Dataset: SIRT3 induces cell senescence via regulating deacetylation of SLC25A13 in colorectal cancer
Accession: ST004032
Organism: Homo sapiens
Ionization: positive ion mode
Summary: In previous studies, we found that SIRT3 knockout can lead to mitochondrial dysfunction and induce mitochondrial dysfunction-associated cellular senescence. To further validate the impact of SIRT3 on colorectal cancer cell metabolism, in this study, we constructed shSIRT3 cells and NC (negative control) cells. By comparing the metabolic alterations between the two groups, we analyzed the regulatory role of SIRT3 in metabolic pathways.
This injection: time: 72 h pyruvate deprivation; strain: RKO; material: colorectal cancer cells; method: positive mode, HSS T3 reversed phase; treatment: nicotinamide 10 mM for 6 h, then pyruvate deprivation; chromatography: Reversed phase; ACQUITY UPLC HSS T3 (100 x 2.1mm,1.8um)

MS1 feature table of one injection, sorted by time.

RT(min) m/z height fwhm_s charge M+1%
10.60 274.182 4.5e5 5 - -
10.60 169.122 4.0e5 20 - -
10.61 466.327 1.5e6 51 - -
10.61 476.262 1.3e6 8 - -
10.61 90.507 1.2e6 40 - -
10.61 214.179 1.1e6 8 - -
10.61 469.160 5.6e5 9 - -
10.61 256.189 3.5e5 4 - -
10.63 183.988 7.1e5 8 - -
10.63 94.045 6.6e5 28 - -
10.63 155.106 4.1e5 9 - -
10.64 286.272 1.9e6 8 1 20
10.64 243.205 9.5e5 5 - -
10.64 167.993 9.0e5 5 - -
10.64 268.262 7.7e5 7 - -
10.64 332.278 4.9e5 10 - -
10.64 443.168 3.6e5 5 - -
10.66 119.085 2.0e6 8 1 11
10.69 330.204 5.5e6 9 2 42
10.69 445.183 5.3e6 6 1 29
10.69 462.210 1.8e6 6 1 28
10.69 331.282 1.7e6 10 1 30
10.69 372.241 1.2e6 5 - -
10.69 313.272 1.0e6 10 - -
10.69 732.501 6.4e5 4 1 49
10.71 346.330 5.4e6 5 1 20
10.71 659.401 1.6e6 10 1 42
10.71 233.109 8.5e5 5 - -
10.71 75.575 6.2e5 4 - -
10.71 131.053 4.8e5 86 - -
10.71 413.194 4.0e5 11 - -
10.72 316.283 6.7e5 9 - -
10.72 98.014 6.1e5 72 - -
10.72 797.633 5.8e5 5 - -
10.72 496.368 3.9e5 17 - -
10.72 240.231 3.8e5 5 - -
10.74 343.294 2.7e6 5 1 19
10.74 295.259 4.8e5 6 - -
10.74 307.148 3.9e5 12 - -
10.74 340.229 3.5e5 4 - -
10.75 240.195 7.3e5 5 - -
10.75 496.375 5.9e5 25 - -
10.77 207.094 6.0e5 5 - -
10.77 286.957 5.1e5 5 - -
10.77 284.960 4.9e5 4 - -
10.77 289.046 3.8e5 5 - -
10.77 239.236 3.7e5 55 - -
10.79 429.189 3.5e6 5 1 25
10.79 297.132 1.5e6 6 - -
10.79 285.252 1.1e6 6 - -
10.79 133.064 7.9e5 12 - -
10.79 469.181 7.5e5 5 - -
10.79 991.667 3.8e5 11 - -
10.80 338.259 1.7e6 9 1 26
10.80 214.252 7.1e5 5 - -
10.80 188.106 6.4e5 6 - -
10.80 151.075 5.0e5 8 - -
10.82 518.319 4.9e6 14 1 26
10.82 296.145 1.6e6 26 2 33
10.82 130.521 5.0e5 33 - -
10.82 264.267 3.9e5 6 - -
10.82 316.658 3.7e5 29 - -
10.82 534.293 3.5e5 13 - -
10.83 195.064 1.7e6 7 - -
10.83 90.507 1.6e6 18 - -
10.83 270.314 1.2e6 5 - -
10.83 306.150 7.1e5 21 - -
10.83 123.080 5.8e5 72 - -
10.85 316.319 4.0e6 8 1 23
10.85 325.167 8.9e5 8 - -
10.85 499.346 6.6e5 22 - -
10.85 108.517 4.8e5 70 - -
10.86 113.034 2.6e6 83 - -
10.86 272.293 9.7e5 7 - -
10.86 317.658 7.6e5 17 - -
10.86 146.980 4.0e5 14 - -
10.88 421.108 7.6e5 19 - -
10.88 288.252 6.1e5 4 - -
10.88 399.126 5.3e5 7 - -
10.88 316.174 4.7e5 4 - -
10.88 444.184 4.6e5 16 - -
10.89 470.285 3.8e6 5 1 23
10.89 284.293 3.3e6 6 1 21
10.89 122.096 3.3e6 42 - -
10.89 447.199 2.9e6 6 1 28
10.89 416.153 9.2e5 26 1 19
10.89 201.148 4.7e5 8 - -
10.91 80.050 4.2e6 54 - -
10.91 342.298 1.1e6 5 - -
10.91 228.267 6.8e5 6 - -
10.91 286.309 5.0e5 4 - -
10.91 296.257 4.3e5 17 - -
10.91 99.014 3.4e5 22 - -
10.93 372.309 1.5e6 4 - -
10.93 412.303 1.4e6 6 2 42
10.93 440.275 9.2e5 5 - -
10.94 326.213 1.6e6 4 1 19
10.94 306.277 9.6e5 5 - -
10.94 236.140 7.9e5 5 - -
10.94 244.226 5.5e5 4 - -
10.94 271.153 4.9e5 6 - -
10.94 534.314 4.6e5 4 - -
10.94 210.184 4.3e5 6 - -
10.96 186.090 5.5e6 5 1 13
10.96 91.054 2.8e6 6 - -
10.96 212.236 9.7e5 4 - -
10.96 526.311 8.7e5 83 - -
10.96 332.314 7.3e5 5 - -
10.96 625.516 5.2e5 53 - -
10.96 185.083 4.0e5 4 - -
10.97 286.200 3.7e5 9 - -
10.97 478.327 3.7e5 18 - -
10.97 221.153 3.4e5 34 - -
10.97 627.530 3.4e5 32 - -
10.99 256.298 3.9e6 5 1 18
10.99 345.085 3.1e6 6 1 27
10.99 440.312 1.6e6 17 1 27
10.99 313.236 6.4e5 8 - -
10.99 437.163 6.1e5 6 - -
10.99 242.283 4.4e5 8 - -
11.00 88.022 3.2e6 6 - -
11.00 424.243 9.6e5 6 - -
11.00 155.154 7.2e5 8 - -
11.00 188.125 5.4e5 4 - -
11.00 169.085 3.8e5 19 - -
11.00 151.147 3.7e5 6 - -
11.02 354.335 1.5e6 6 1 27
11.02 435.165 1.0e6 6 - -
11.02 190.049 9.6e5 6 - -
11.02 486.293 5.0e5 22 - -
11.02 205.085 3.9e5 8 - -
11.02 178.990 3.6e5 57 - -
11.03 273.252 3.7e6 7 1 16
11.03 193.158 3.3e6 7 1 15
11.03 211.168 2.9e6 7 1 14
11.03 175.147 2.1e6 7 1 19
11.03 109.101 1.9e6 10 - -
11.03 371.362 9.9e5 4 - -
11.03 398.324 8.8e5 4 - -
11.03 229.179 6.7e5 7 - -
11.03 411.356 6.6e5 4 - -
11.03 133.101 5.2e5 7 - -
11.03 245.173 4.6e5 6 - -
11.03 183.174 3.8e5 5 - -
11.03 165.163 3.8e5 6 - -
11.03 268.187 3.4e5 5 - -
11.05 95.086 1.7e6 10 - -
11.05 90.507 1.6e6 35 - -
11.05 788.540 1.1e6 62 - -
11.05 314.304 5.2e5 7 - -
11.05 266.150 4.4e5 7 - -
11.05 111.080 3.8e5 78 - -
11.06 156.990 3.5e6 90 - -
11.06 325.320 9.8e5 5 - -
11.06 358.276 6.6e5 5 - -
11.06 696.257 3.5e5 6 - -
11.08 110.522 1.2e6 5 - -
11.08 153.993 8.5e5 95 - -
11.08 701.212 4.1e5 8 - -
11.08 526.347 3.5e5 8 - -
11.09 272.221 3.5e6 5 1 17
11.09 382.233 3.3e6 5 1 18
11.09 254.210 2.3e6 5 - -
11.09 468.307 1.7e6 19 1 24
11.09 113.017 1.2e6 72 - -
11.11 424.244 2.1e6 5 1 25
11.11 374.361 1.8e6 4 - -
11.11 288.143 1.2e6 5 - -
11.11 426.295 9.6e5 5 - -
11.11 366.290 6.9e5 7 - -
11.11 242.210 6.4e5 5 - -
11.11 279.092 5.9e5 4 - -
11.11 269.210 5.0e5 80 - -
11.11 789.543 4.7e5 66 - -
11.11 238.215 4.4e5 4 - -
11.11 494.358 3.4e5 41 - -
11.13 131.533 3.5e6 59 - -
11.13 529.354 7.5e5 7 - -
11.13 123.116 7.5e5 9 - -
11.13 310.124 4.2e5 4 - -
11.13 305.169 3.7e5 4 - -
11.13 140.010 3.5e5 10 - -
11.14 524.369 4.0e6 26 - -
11.14 281.294 2.2e6 5 1 25
11.14 141.983 2.1e6 79 - -
11.14 110.522 1.5e6 11 - -
11.14 158.985 1.5e6 91 - -
11.14 470.286 9.0e5 5 - -
11.14 265.181 8.6e5 7 2 38
11.14 469.181 6.9e5 7 - -
11.14 100.510 5.2e5 75 - -
11.14 420.320 4.1e5 4 - -
11.14 98.961 3.6e5 33 - -
11.16 429.189 3.7e6 7 1 26
11.16 340.319 1.5e6 5 - -
11.16 447.199 1.5e6 7 - -
11.16 298.345 1.3e6 4 - -
11.16 186.980 6.4e5 69 - -
11.16 344.314 5.4e5 6 - -
11.16 509.369 3.6e5 13 - -
11.17 512.333 1.4e6 5 - -
11.17 181.075 4.3e5 4 - -
11.17 132.035 4.2e5 56 - -
11.19 328.319 1.8e6 5 - -
11.19 451.170 5.6e5 6 - -
11.19 474.246 5.6e5 6 - -
11.19 281.246 4.1e5 33 - -
11.20 242.283 2.7e6 6 1 16
11.20 273.090 2.1e6 5 1 23
11.20 448.244 1.2e6 6 - -
11.20 446.215 1.0e6 6 - -
11.20 99.512 9.6e5 65 - -
11.20 400.376 4.3e5 6 - -
11.22 506.322 6.1e5 41 - -
11.22 91.505 5.9e5 58 - -
11.22 303.172 5.2e5 10 - -
11.22 511.301 3.5e5 64 - -
11.23 312.324 3.5e6 5 1 21
11.23 284.221 2.1e6 5 - -
11.23 207.017 1.5e6 56 - -
11.23 525.373 1.2e6 27 1 21
11.23 372.345 9.4e5 5 - -
11.23 402.356 8.6e5 3 - -
11.23 305.158 5.4e5 4 - -
11.23 266.210 4.9e5 4 - -
11.25 490.290 2.0e6 5 - -
11.25 208.062 4.6e5 4 - -
11.26 111.522 1.9e6 74 - -
11.26 272.184 1.4e6 5 - -
11.26 195.137 1.4e6 6 - -
11.26 300.215 7.1e5 4 - -
11.26 427.388 5.2e5 4 - -
11.26 151.147 4.9e5 4 - -
11.28 400.340 4.2e6 5 1 24
11.28 447.199 1.7e6 5 1 31
11.28 351.321 1.4e6 4 - -
11.28 545.338 1.3e6 17 - -
11.28 214.089 9.1e5 4 - -
11.28 289.640 7.5e5 14 - -
11.28 112.519 6.6e5 41 - -
11.28 426.319 5.9e5 5 - -
11.28 279.230 4.9e5 15 - -
11.28 226.192 4.0e5 4 - -
11.28 621.300 3.4e5 36 - -
11.29 120.025 2.1e6 74 - -
11.29 354.334 6.2e5 5 - -
11.29 209.012 6.0e5 76 - -
11.29 302.213 5.9e5 5 - -
11.29 114.016 3.7e5 71 - -
11.31 158.153 5.3e6 5 1 10
11.31 256.299 8.8e5 9 - -
11.31 572.368 5.2e5 19 - -
11.31 522.394 5.2e5 17 - -
11.32 159.080 1.4e6 6 - -
11.32 355.061 6.1e5 4 - -
11.32 240.194 3.6e5 4 - -
11.34 544.335 4.0e6 17 - -
11.34 288.639 1.9e6 13 2 36
11.34 184.985 1.6e6 66 - -
11.34 132.531 1.4e6 55 - -
11.34 426.355 1.2e6 4 - -
11.34 482.323 8.1e5 11 - -
11.34 527.294 5.7e5 31 - -
11.34 359.014 5.4e5 4 - -
11.34 357.017 4.4e5 5 - -
11.34 361.272 4.3e5 45 - -
11.34 310.153 4.3e5 18 - -
11.34 429.439 4.0e5 5 - -
11.36 111.519 7.2e5 17 - -
11.36 314.304 7.1e5 4 - -
11.36 284.330 5.3e5 6 - -
11.36 348.288 4.5e5 26 - -
11.37 498.317 2.8e6 6 1 25
11.37 274.182 1.7e6 10 1 14
11.37 270.314 6.3e5 5 - -
11.37 215.223 5.0e5 6 - -
11.37 155.992 3.6e5 16 - -
11.37 219.137 3.6e5 5 - -
11.39 133.064 3.1e6 5 - -
11.39 453.186 2.7e6 5 1 25
11.39 371.325 1.7e6 5 1 21
11.39 546.318 1.6e6 5 1 36
11.39 476.262 1.5e6 5 - -
11.39 408.291 1.5e6 5 - -
11.39 657.175 1.4e6 13 1 33
11.39 408.321 1.0e6 19 1 27
11.39 652.220 8.3e5 13 1 43
11.39 265.267 6.1e5 10 - -
11.39 525.299 5.4e5 37 - -
11.39 258.205 5.2e5 5 - -
11.39 242.210 4.9e5 6 - -
11.39 226.011 4.6e5 39 - -
11.39 263.578 4.4e5 4 - -
11.40 448.231 1.9e6 5 1 26
11.40 342.335 5.8e5 5 - -
11.40 516.306 5.0e5 4 - -
11.40 813.542 4.8e5 68 - -
11.40 157.123 4.7e5 35 - -
11.40 363.181 4.5e5 17 - -
11.40 635.194 3.7e5 15 - -
11.40 680.251 3.6e5 9 - -
11.40 338.274 3.5e5 22 - -
11.42 466.328 1.5e6 21 1 31
11.42 453.315 6.1e5 17 - -
11.43 426.259 2.6e6 6 1 24
11.43 415.209 2.4e6 5 1 27
11.43 460.267 9.2e5 4 - -
11.43 437.191 6.3e5 4 - -
11.43 296.257 6.0e5 6 - -
11.43 432.236 5.4e5 4 - -
11.43 402.392 5.1e5 4 - -
11.43 285.241 4.1e5 4 - -
11.43 282.909 3.5e5 13 - -
11.43 366.305 3.4e5 23 - -
11.45 440.407 5.1e6 4 1 26
11.45 316.283 1.3e6 6 - -
11.45 121.023 8.6e5 75 - -
11.45 338.265 4.3e5 4 - -
11.46 480.342 3.8e6 18 1 29
11.46 524.296 1.8e6 54 - -
11.46 368.350 1.2e6 4 - -
11.46 316.307 6.3e5 23 - -
11.46 183.009 5.8e5 54 - -
11.46 362.270 5.2e5 5 - -
11.46 211.542 4.8e5 18 - -
11.46 357.801 3.9e5 28 - -
11.48 510.353 2.7e6 32 1 28
11.48 314.340 1.9e6 6 - -
11.48 374.361 1.2e6 5 - -
11.48 172.169 5.6e5 8 - -
11.48 171.076 5.0e5 79 - -
11.48 498.281 3.6e5 17 - -
11.49 365.189 7.4e5 5 - -
11.49 454.291 6.5e5 16 - -
11.49 769.552 5.1e5 17 - -
11.49 344.184 4.6e5 6 - -
11.51 490.288 2.2e6 5 1 22
11.51 128.089 9.0e5 37 - -
11.53 98.984 3.8e6 3 - -
11.53 385.341 9.5e5 5 - -
11.53 100.058 9.1e5 26 - -
11.53 343.786 5.4e5 19 - -
11.54 270.314 3.2e6 6 1 20
11.54 110.522 1.8e6 17 - -
11.54 227.211 1.6e6 5 - -
11.54 755.535 8.7e5 20 - -
11.54 222.148 7.6e5 4 - -
11.54 545.172 7.1e5 4 - -
11.54 316.809 3.8e5 17 - -
11.56 250.999 2.0e6 5 - -
11.56 140.010 2.0e6 5 - -
11.56 252.996 1.3e6 5 - -
11.56 476.261 9.1e5 4 - -
11.56 174.991 7.2e5 5 - -
11.56 572.334 6.1e5 6 - -
11.56 84.083 3.8e5 9 - -
11.56 490.457 3.6e5 5 - -
11.56 253.215 3.6e5 22 - -
11.56 749.527 3.4e5 9 - -
11.57 453.186 3.8e6 4 1 33
11.57 316.283 2.5e6 5 - -
11.57 133.064 2.5e6 5 - -
11.57 448.229 1.5e6 4 1 34
11.57 298.272 1.3e6 6 - -
11.57 370.402 1.0e6 4 - -
11.57 105.070 9.7e5 6 - -
11.57 450.259 8.1e5 5 - -
11.57 248.139 6.6e5 13 - -
11.57 268.652 5.1e5 7 - -
11.57 251.236 4.6e5 7 - -
11.57 285.241 4.1e5 4 - -
11.59 245.732 1.8e6 13 - -
11.59 247.241 5.7e5 15 - -
11.59 366.192 3.6e5 7 - -
11.60 98.512 4.1e6 105 - -
11.60 550.384 2.4e6 23 1 33
11.60 330.244 1.5e6 23 - -
11.60 247.138 1.1e6 8 - -
11.60 384.257 8.5e5 3 - -
11.60 81.045 8.1e5 122 - -
11.60 188.000 7.7e5 8 - -
11.60 365.337 7.1e5 4 - -
11.60 394.240 3.9e5 22 - -
11.60 581.305 3.8e5 69 - -
11.62 751.507 3.9e6 4 1 40
11.62 265.251 3.7e6 13 1 20
11.62 796.565 2.9e6 4 1 53
11.62 236.105 2.4e6 4 - -
11.62 245.110 2.0e6 4 - -
11.62 269.246 1.9e6 6 - -
11.62 449.346 1.8e6 5 - -
11.62 256.618 1.4e6 4 - -
11.62 257.618 1.1e6 4 - -
11.62 226.625 8.6e5 10 - -
11.62 248.073 8.5e5 4 - -
11.63 414.213 4.9e6 5 - -
11.63 339.288 4.8e6 13 1 28
11.63 282.129 2.5e6 6 2 26
11.63 394.268 1.8e6 4 - -
11.63 789.463 1.4e6 4 1 60
